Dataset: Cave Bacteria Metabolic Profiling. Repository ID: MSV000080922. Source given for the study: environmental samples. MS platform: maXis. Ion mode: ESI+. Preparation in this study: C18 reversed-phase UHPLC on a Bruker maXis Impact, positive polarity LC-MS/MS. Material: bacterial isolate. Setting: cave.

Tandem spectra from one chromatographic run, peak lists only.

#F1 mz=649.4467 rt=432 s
103.043 5
121.068 4
147.072 4
147.114 7
193.097 5
201.117 4
213.145 4
227.036 4
233.138 5
234.138 5
309.110 4
310.211 4
312.182 4
321.099 4
328.176 4
335.220 4
345.232 6
347.228 4
352.939 4
353.167 4
365.142 4
371.229 5
397.147 4
423.991 4
447.730 4
474.157 5
483.316 4
489.260 4
497.126 4
512.683 4
557.302 4
567.200 5
622.774 5
641.806 4
647.377 4
649.448 100

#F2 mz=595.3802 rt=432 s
115.083 12
123.119 8
147.085 8
149.030 8
155.071 9
158.118 10
171.109 8
184.891 9
205.092 10
213.116 8
239.113 9
277.089 8
277.953 9
293.212 9
299.127 8
299.154 8
301.137 15
313.220 12
317.196 11
319.221 15
325.215 15
326.212 8
327.221 9
333.225 9
360.221 11
363.090 8
371.229 11
377.213 8
378.259 8
382.333 8
383.208 8
384.911 8
462.141 8
537.302 8
537.597 9
595.378 100

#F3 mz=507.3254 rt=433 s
86.102 3
109.100 2
110.072 2
111.040 3
139.145 2
142.057 3
146.064 2
155.011 4
156.090 2
167.180 2
217.125 3
229.155 3
238.968 3
243.126 3
244.124 2
254.087 2
259.114 2
267.108 2
279.018 2
288.136 2
308.038 2
326.177 4
349.189 3
353.299 5
354.309 4
354.356 2
365.864 2
367.324 2
369.140 2
408.175 2
421.214 7
435.313 2
448.231 3
449.284 2
459.802 2
507.327 100

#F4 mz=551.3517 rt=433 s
97.106 6
116.079 7
117.062 6
136.044 6
147.068 7
152.053 6
156.080 5
167.097 6
170.093 6
179.084 8
195.002 9
212.093 6
217.993 6
221.026 6
227.102 6
229.074 7
245.144 6
289.206 6
292.923 7
306.908 7
323.252 12
324.255 6
326.204 11
327.215 10
328.222 7
354.305 7
354.337 6
394.979 7
425.217 8
433.822 6
474.252 6
480.162 6
509.281 5
548.378 5
549.299 10
551.353 100

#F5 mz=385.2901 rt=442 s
65.893 14
82.946 15
97.099 12
111.090 12
125.974 12
127.074 10
133.077 11
147.121 12
151.074 11
157.102 12
178.069 12
179.089 10
196.791 14
209.085 12
210.945 10
217.099 11
220.123 10
233.211 11
248.078 10
271.148 11
272.069 14
279.998 10
284.064 10
287.137 13
298.175 12
301.089 11
313.198 12
321.227 10
321.316 10
323.257 10
327.227 23
340.294 10
341.195 11
343.219 12
369.198 10
385.291 100

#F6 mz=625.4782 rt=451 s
269.936 2
321.240 4
327.228 16
328.231 3
351.957 2
393.970 6
413.976 3
415.973 3
455.985 3
475.990 3
477.989 5
478.988 3
540.006 14
541.007 6
558.015 4
559.017 3
622.028 100
623.031 61

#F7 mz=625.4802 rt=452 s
289.942 3
290.927 2
321.240 2
327.229 13
328.232 2
331.954 3
333.946 2
393.968 6
413.975 3
415.971 3
455.986 4
475.991 5
477.986 6
478.989 2
540.005 16
541.008 6
558.015 5
559.016 2
622.028 100
623.032 63

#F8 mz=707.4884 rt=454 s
109.005 10
124.937 8
141.103 8
164.923 9
191.114 8
195.113 8
214.113 10
229.152 9
242.840 8
266.115 8
296.222 8
313.152 8
321.236 10
327.227 20
328.229 15
345.229 8
350.261 8
351.052 10
352.155 10
360.130 8
374.150 8
393.112 8
401.227 9
413.137 8
435.836 9
447.205 8
450.213 9
451.684 10
468.267 8
477.808 8
534.284 9
537.178 8
582.618 8
589.494 8
595.212 9
707.493 100

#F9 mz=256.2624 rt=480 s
93.071 8
95.088 7
98.106 9
99.043 8
102.091 12
107.086 16
108.081 6
109.067 7
113.096 6
116.112 8
119.085 12
121.103 9
123.106 6
135.114 7
137.132 6
144.133 7
148.152 6
152.012 7
156.085 7
161.114 6
162.127 5
167.141 5
170.037 6
172.172 7
173.098 5
179.086 7
185.132 6
191.144 6
200.206 9
204.153 7
211.093 6
212.050 6
230.071 7
242.165 5
254.196 12
256.262 100

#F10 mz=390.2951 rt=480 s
100.972 5
121.063 6
135.116 6
149.022 18
149.136 7
154.087 6
160.091 5
167.154 5
169.022 5
183.123 5
186.107 5
189.001 5
199.028 5
213.119 7
221.168 5
230.050 5
233.135 5
240.147 7
257.218 7
258.214 6
276.232 6
288.075 6
293.164 5
299.072 5
302.139 8
304.046 5
306.832 5
310.173 6
313.212 8
315.199 5
326.166 5
328.158 5
346.286 5
349.973 6
355.311 7
390.295 100

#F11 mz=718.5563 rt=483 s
63.025 3
97.103 3
109.113 3
110.112 4
120.080 3
121.106 3
132.102 3
154.082 8
195.003 6
199.123 3
239.238 4
265.253 4
267.267 3
305.243 7
305.843 3
309.299 3
323.186 3
341.135 3
349.270 6
351.249 54
352.252 18
353.261 3
388.282 4
389.224 4
389.966 3
390.138 3
390.297 100
391.199 3
391.301 30
392.299 10
550.498 3
575.503 18
576.505 7
577.513 29
578.518 6
579.528 7

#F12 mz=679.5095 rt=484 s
305.244 14
306.248 3
349.234 2
349.271 7
351.250 100
352.253 23
353.261 5
677.477 2

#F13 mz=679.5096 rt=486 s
305.243 12
306.246 3
349.270 6
351.195 3
351.250 100
352.252 24
353.262 9

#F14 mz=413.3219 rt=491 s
99.041 8
118.092 8
119.049 12
119.090 10
125.097 8
134.067 8
142.982 9
143.946 9
146.911 10
149.061 13
161.139 9
167.100 8
171.002 11
173.036 8
179.081 8
181.057 9
183.104 7
188.062 8
194.140 9
201.159 8
239.190 10
249.069 8
263.076 9
266.164 12
268.295 8
281.130 10
313.222 9
325.219 8
327.229 8
334.824 9
335.129 10
367.219 9
369.172 8
369.206 8
411.358 8
413.321 100

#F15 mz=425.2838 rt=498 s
116.072 7
122.949 5
133.100 4
136.061 5
138.981 5
139.115 4
144.889 7
145.098 4
146.095 5
147.085 4
147.109 5
150.135 4
151.075 4
155.123 5
164.938 4
167.105 4
173.096 4
174.995 4
183.150 4
187.076 4
189.003 5
190.998 4
191.100 5
207.049 5
213.085 4
267.118 6
293.120 4
296.092 6
324.323 7
327.222 4
339.177 4
343.212 5
367.333 5
405.329 4
422.454 4
425.287 100

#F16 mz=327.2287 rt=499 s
86.100 13
95.082 6
97.103 9
105.065 7
113.056 8
116.070 8
119.081 10
121.103 10
123.120 11
125.130 7
135.119 6
137.127 10
143.060 8
147.075 9
168.088 8
179.099 8
182.067 6
185.065 8
189.159 11
207.175 6
215.173 12
232.220 7
240.884 8
241.096 7
242.107 8
247.240 7
251.175 7
252.873 9
282.014 7
284.211 7
287.219 7
294.295 8
298.182 8
325.216 7
325.271 7
327.228 100

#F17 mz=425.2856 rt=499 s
88.079 8
99.012 7
115.087 7
125.914 6
129.047 8
130.996 6
138.050 8
147.075 7
149.029 6
151.074 7
158.994 7
172.083 8
172.986 6
174.992 7
180.991 9
181.957 7
185.002 6
187.074 7
189.023 12
201.168 7
211.064 6
232.074 6
257.222 6
263.231 6
269.071 7
273.037 6
307.204 7
308.921 6
311.035 6
366.218 6
378.147 6
381.157 7
393.980 7
399.320 6
423.322 6
425.287 100

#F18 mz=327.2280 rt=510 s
83.085 12
94.063 8
95.084 8
99.081 8
105.073 10
107.088 10
109.100 7
118.068 9
129.060 7
144.999 8
147.077 8
155.095 10
157.095 7
168.088 8
173.046 9
182.062 8
183.042 7
192.178 9
196.089 8
199.157 8
213.163 7
215.135 7
217.140 8
218.093 8
223.148 8
227.021 9
227.144 8
231.206 8
233.226 8
265.091 8
273.214 7
291.197 9
291.258 7
310.232 9
312.087 8
327.228 100

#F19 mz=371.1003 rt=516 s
69.014 5
115.863 5
133.014 9
149.045 17
151.024 5
152.021 5
152.149 5
161.130 7
167.060 6
196.094 5
223.042 6
225.049 9
248.985 9
250.966 16
265.019 6
266.998 71
267.999 15
268.979 39
269.978 16
270.971 6
278.969 6
281.049 25
282.048 8
283.029 10
285.009 100
286.009 12
287.008 19
299.059 38
300.058 8
301.056 10
303.016 8
327.228 6
339.037 7
355.067 7
356.064 10
367.318 6

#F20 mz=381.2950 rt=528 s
81.072 66
95.091 70
100.072 50
114.093 100
121.098 56
123.111 52
126.050 54
128.109 61
129.936 68
134.069 60
136.116 54
137.138 62
148.106 51
149.095 62
149.128 68
151.087 66
163.151 50
174.060 53
181.170 54
191.182 59
195.205 54
196.136 55
197.078 52
197.195 56
200.087 63
200.928 67
214.249 63
216.259 58
247.230 50
265.094 82
296.340 57
333.385 53
338.342 73
343.238 51
379.122 54
381.296 80

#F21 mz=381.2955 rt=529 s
81.070 100
86.096 53
93.065 42
100.081 45
107.044 45
107.085 55
119.870 44
124.083 62
125.137 43
135.121 59
140.146 44
145.100 42
149.080 49
149.131 48
151.145 50
156.137 42
159.124 43
164.994 47
173.125 44
206.063 64
212.206 50
214.245 70
227.120 53
233.190 43
238.050 43
239.122 44
256.094 61
265.263 43
267.059 44
270.060 47
292.148 44
297.108 43
305.826 59
313.134 46
338.340 43
365.252 43

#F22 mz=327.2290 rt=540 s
63.049 9
81.072 6
100.075 10
103.076 8
109.102 8
114.051 7
123.117 8
125.070 10
129.963 6
137.127 6
147.123 15
161.134 7
165.915 6
167.092 9
183.023 7
195.113 6
202.894 7
206.106 8
221.138 6
233.910 6
266.108 7
268.142 6
280.161 8
283.210 7
284.290 7
284.339 7
286.781 6
287.263 7
304.174 9
307.194 8
310.162 7
310.309 6
311.154 6
325.179 9
325.220 13
327.228 100

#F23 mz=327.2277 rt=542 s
81.070 13
118.124 8
121.100 8
121.876 9
124.120 11
131.085 8
132.015 8
133.065 9
138.092 11
153.057 8
173.091 9
181.108 8
182.083 14
186.226 10
187.114 8
187.171 10
197.137 9
205.818 8
210.905 8
213.163 8
215.888 11
219.165 11
223.159 9
231.028 10
258.067 8
259.202 10
276.110 9
282.107 8
284.081 9
285.274 10
288.233 8
293.246 9
312.091 10
325.179 8
325.211 17
327.228 100

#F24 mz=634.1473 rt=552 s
97.008 4
149.046 4
151.040 4
168.057 6
208.034 5
223.064 9
225.060 16
267.997 5
269.992 5
282.045 7
283.048 9
285.016 6
286.011 5
299.060 14
300.067 7
301.057 10
301.142 4
303.055 5
327.224 7
342.007 4
355.070 4
356.071 9
357.067 20
358.066 14
359.067 11
360.024 5
361.016 6
373.105 6
374.096 6
390.994 4
432.089 6
435.023 4
493.432 5
495.435 4
631.444 6
634.148 100

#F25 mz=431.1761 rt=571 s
89.065 3
91.055 3
97.094 3
135.074 4
137.945 4
150.098 4
157.104 3
171.117 4
175.121 4
187.109 3
187.149 3
195.908 4
195.944 3
211.142 4
217.160 3
217.978 3
229.188 3
233.102 3
247.227 3
263.162 3
271.164 3
285.143 4
293.211 3
303.293 4
304.312 4
323.839 4
383.060 4
388.349 3
392.288 3
396.085 4
413.309 4
415.146 6
416.147 13
417.148 4
429.309 6
431.177 100

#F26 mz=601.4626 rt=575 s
85.101 2
114.093 2
129.130 2
147.908 2
169.136 2
195.069 2
202.897 2
211.142 2
219.112 2
235.164 2
249.188 2
273.184 2
291.193 2
296.115 2
301.140 2
313.222 2
321.239 2
327.232 2
343.142 2
343.241 3
358.182 2
366.080 2
373.300 2
436.072 2
436.296 2
451.038 2
497.183 2
505.332 2
516.709 2
558.019 4
559.006 2
594.329 2
599.328 2
599.440 2
599.913 2
601.462 100

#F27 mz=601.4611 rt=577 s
84.090 2
101.061 2
109.100 2
119.090 2
139.159 2
146.918 2
165.130 2
170.081 2
175.086 2
187.999 2
197.131 1
218.007 2
242.063 1
245.106 2
258.131 2
269.093 1
272.879 2
315.001 2
319.220 2
320.258 1
321.237 2
326.172 2
327.234 2
327.365 2
335.209 2
339.096 1
351.350 2
361.304 2
397.213 2
455.990 2
481.417 2
558.000 3
599.240 2
599.360 1
599.419 2
601.463 100

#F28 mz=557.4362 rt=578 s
89.057 1
109.001 1
113.060 1
117.096 1
125.087 1
149.094 1
149.131 1
162.901 1
169.133 1
174.012 1
178.119 1
184.889 1
216.063 1
221.144 1
226.120 1
233.141 1
245.104 1
255.026 1
257.186 1
263.138 1
285.015 1
286.252 1
288.213 1
288.243 1
315.223 1
328.208 1
348.116 1
349.181 1
356.071 1
451.388 1
470.402 1
473.485 1
508.567 1
513.123 1
552.992 1
557.435 100

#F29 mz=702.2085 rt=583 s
147.064 6
149.043 12
151.045 6
167.059 6
207.030 6
223.063 41
224.066 16
225.045 20
266.994 10
281.049 26
282.049 12
283.039 6
285.008 31
286.009 11
298.083 6
299.061 35
300.062 6
341.015 17
342.019 6
355.068 100
356.070 42
357.068 21
358.060 9
359.027 33
360.028 16
361.026 11
371.101 27
374.078 7
416.042 6
429.087 33
430.085 8
431.085 5
445.117 6
563.500 36
564.498 14
565.516 6

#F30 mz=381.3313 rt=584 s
90.058 14
97.096 9
107.046 8
107.077 9
109.098 9
110.099 12
114.132 12
121.098 9
123.116 8
125.132 8
160.068 11
161.065 11
165.173 9
173.096 11
177.173 12
189.044 9
191.110 9
197.125 12
207.063 11
211.185 11
214.054 9
231.215 9
235.164 11
246.119 12
275.195 9
279.187 10
290.112 10
293.109 9
308.236 9
317.249 9
338.339 21
339.222 9
343.225 19
345.351 9
379.187 11
381.330 100

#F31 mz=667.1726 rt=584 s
82.947 10
115.093 16
124.118 11
147.069 12
149.043 15
149.121 11
151.145 12
167.052 10
190.901 14
220.235 10
221.081 15
226.048 12
233.122 13
235.133 11
239.087 11
281.043 16
286.033 11
299.059 12
301.136 10
303.236 11
305.245 10
320.902 11
339.202 10
341.014 25
342.017 15
357.070 30
357.235 11
359.027 17
360.030 16
365.140 15
367.051 11
523.471 100
524.468 35
525.477 12
549.501 10
622.021 74

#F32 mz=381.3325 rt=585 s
99.077 10
100.112 10
107.085 11
109.098 11
111.113 16
124.117 11
135.117 10
137.137 9
147.109 9
151.123 9
159.121 10
165.165 10
170.189 11
185.132 11
191.182 9
203.191 11
210.083 10
211.049 9
212.203 9
216.086 11
219.120 14
220.146 10
224.959 9
228.061 10
247.146 9
253.078 9
257.223 13
284.104 10
299.195 14
325.304 10
332.811 10
335.150 9
339.236 11
341.171 9
343.220 10
381.331 100

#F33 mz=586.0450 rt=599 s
134.087 12
159.119 12
177.109 13
178.136 15
187.114 11
201.089 11
221.115 11
245.199 12
251.081 14
253.144 11
283.297 13
301.137 17
303.134 23
307.159 11
313.236 11
315.202 12
321.159 11
327.214 12
327.966 12
329.166 11
332.257 12
335.180 11
340.081 11
371.953 11
373.212 11
375.350 11
393.961 17
449.060 11
455.971 28
456.024 11
475.999 15
543.359 11
558.015 100
559.018 11
559.091 11
586.048 26

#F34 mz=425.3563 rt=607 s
90.973 5
105.030 6
117.066 5
123.117 6
133.104 7
137.124 5
163.113 5
173.007 6
174.125 6
177.157 6
178.103 5
185.013 6
185.143 7
187.024 6
195.166 5
197.980 6
203.183 6
209.115 5
212.145 5
241.062 6
241.108 5
242.088 6
243.106 7
256.107 5
269.198 7
271.171 5
305.190 8
316.120 5
328.153 6
350.356 7
365.185 11
382.228 6
422.666 6
423.328 6
423.381 5
425.359 100

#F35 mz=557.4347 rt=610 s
101.071 8
108.094 10
111.069 8
123.051 8
124.080 8
129.933 7
136.072 8
180.152 9
190.902 9
191.903 7
211.147 7
223.111 12
224.047 8
224.122 9
233.087 8
233.126 7
234.083 7
245.134 16
247.853 7
267.137 8
288.979 8
297.149 7
327.193 9
339.129 7
343.112 8
351.272 9
360.203 9
366.122 8
371.152 7
384.329 7
428.159 7
471.498 8
489.347 9
513.425 13
555.232 9
557.433 100

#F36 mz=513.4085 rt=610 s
84.043 6
96.920 6
111.042 5
114.055 7
122.091 6
125.083 6
132.099 5
133.097 6
143.972 5
181.954 9
190.907 11
193.127 8
200.872 5
212.151 6
219.130 7
225.021 7
247.140 8
255.112 8
256.260 6
267.124 9
290.858 6
299.195 5
301.213 5
308.802 6
315.184 5
343.178 5
381.304 5
406.205 6
426.806 7
469.380 6
470.333 7
471.381 7
489.022 6
497.263 6
510.528 6
513.411 100

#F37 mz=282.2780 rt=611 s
83.085 48
96.057 43
100.080 53
106.065 47
109.100 73
116.106 40
117.067 55
120.085 41
121.041 42
131.088 45
134.095 98
135.115 100
136.121 40
139.109 41
145.101 63
147.079 40
148.083 41
148.915 46
149.025 87
150.028 74
155.083 46
161.090 42
161.131 71
163.116 52
171.111 44
173.098 52
177.123 44
188.119 51
197.095 43
199.113 63
201.038 42
215.887 40
217.869 42
223.141 40
225.165 42
229.151 52

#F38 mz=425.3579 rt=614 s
79.053 12
98.976 9
114.087 8
117.986 10
120.055 9
128.003 8
133.001 10
145.018 9
149.051 15
159.076 8
164.997 10
174.007 8
175.050 7
186.091 7
191.182 7
195.066 9
203.081 9
213.073 11
217.116 11
226.111 7
231.043 7
241.250 9
247.149 8
261.222 8
267.111 12
297.286 8
301.065 7
311.177 8
331.258 8
333.181 7
373.212 8
383.878 8
407.218 9
422.304 14
423.314 14
425.358 100

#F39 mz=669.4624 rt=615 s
116.089 7
151.994 8
173.044 7
177.110 7
224.068 6
229.164 8
231.192 7
235.088 7
237.152 6
241.075 7
253.062 6
257.164 6
286.804 7
332.137 7
332.275 7
335.122 6
338.251 6
355.187 6
365.134 18
367.154 6
371.229 6
393.171 6
395.290 6
399.141 6
406.265 6
427.170 6
481.229 7
503.234 8
525.487 8
579.498 6
622.026 6
661.800 7
667.313 9
667.402 31
667.476 11
669.463 100

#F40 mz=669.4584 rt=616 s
115.117 12
117.090 10
166.179 12
192.071 15
196.972 12
197.137 12
210.118 13
214.150 11
227.120 10
231.207 11
235.144 14
250.086 11
257.247 9
274.158 11
284.258 11
299.295 10
315.195 10
335.151 11
343.186 9
343.212 10
358.224 9
363.309 10
369.264 10
376.205 10
385.203 9
401.105 12
403.130 9
490.949 9
507.228 12
531.457 9
601.435 14
622.030 17
623.032 18
667.402 61
667.581 11
669.463 100
